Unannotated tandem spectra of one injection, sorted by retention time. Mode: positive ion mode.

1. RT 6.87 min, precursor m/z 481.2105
M/Z:
51.9763, 52.9981, 131.9077, 151.9784, 272.7352, 290.7836, 345.2379, 346.2435, 393.4426
rel. int.:
49, 48, 63, 59, 66, 74, 999, 145, 64

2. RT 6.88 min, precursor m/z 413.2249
M/Z:
92.9094, 123.0413, 345.2375, 346.2409
rel. int.:
32, 61, 999, 139

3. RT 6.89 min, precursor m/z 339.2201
M/Z:
52.0764, 56.9653, 209.0782, 321.2098, 322.2137, 339.2204
rel. int.:
18, 49, 58, 526, 67, 999

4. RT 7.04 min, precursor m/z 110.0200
M/Z:
67.0546, 72.9373, 77.9989, 79.0544, 81.0700, 87.0041, 88.0042, 90.9476, 96.0093, 97.0095
rel. int.:
53, 32, 85, 22, 33, 999, 76, 25, 123, 50

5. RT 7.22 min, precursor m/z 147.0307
M/Z:
56.9653, 64.9276, 97.0076, 105.0697, 119.0853, 122.0195, 123.9644, 124.0149, 142.0253, 142.8186, 147.0311
rel. int.:
35, 97, 31, 28, 67, 49, 451, 999, 145, 24, 48

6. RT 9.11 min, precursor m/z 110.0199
M/Z:
67.0545, 68.0498, 69.0450, 72.9374, 77.9989, 81.0701, 82.0652, 83.0603, 86.0066, 87.0041, 88.0042, 90.9477, 93.0451, 96.0093, 97.0096
rel. int.:
24, 24, 40, 21, 83, 31, 21, 21, 20, 999, 57, 24, 44, 142, 32

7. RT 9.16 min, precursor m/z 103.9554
M/Z:
51.8964, 58.0656, 62.9295, 94.0362, 98.0657
rel. int.:
43, 141, 999, 48, 55

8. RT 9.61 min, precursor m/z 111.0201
M/Z:
55.0547, 56.9554, 69.0450, 70.0654, 83.0606, 87.0041, 93.0449, 93.0700
rel. int.:
657, 258, 999, 407, 501, 537, 441, 852

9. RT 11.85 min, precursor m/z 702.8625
M/Z:
79.9509, 90.9767, 149.0990, 158.9641, 226.9514, 335.1986, 362.9265
rel. int.:
35, 412, 39, 503, 999, 35, 119

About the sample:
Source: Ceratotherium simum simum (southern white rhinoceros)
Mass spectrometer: Q Exactive
Preparation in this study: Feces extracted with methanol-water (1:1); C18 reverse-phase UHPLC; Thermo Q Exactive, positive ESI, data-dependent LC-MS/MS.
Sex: female
Method: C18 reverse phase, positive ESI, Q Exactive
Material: feces
Setting: zoo
Latitude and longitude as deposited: 32.88 N, 117.23 W
Health: healthy
Extract: methanol-water (1:1)
Study: SD Zoo - Rhino fecal samples 2019
Keywords: Rhino, fecal
Repository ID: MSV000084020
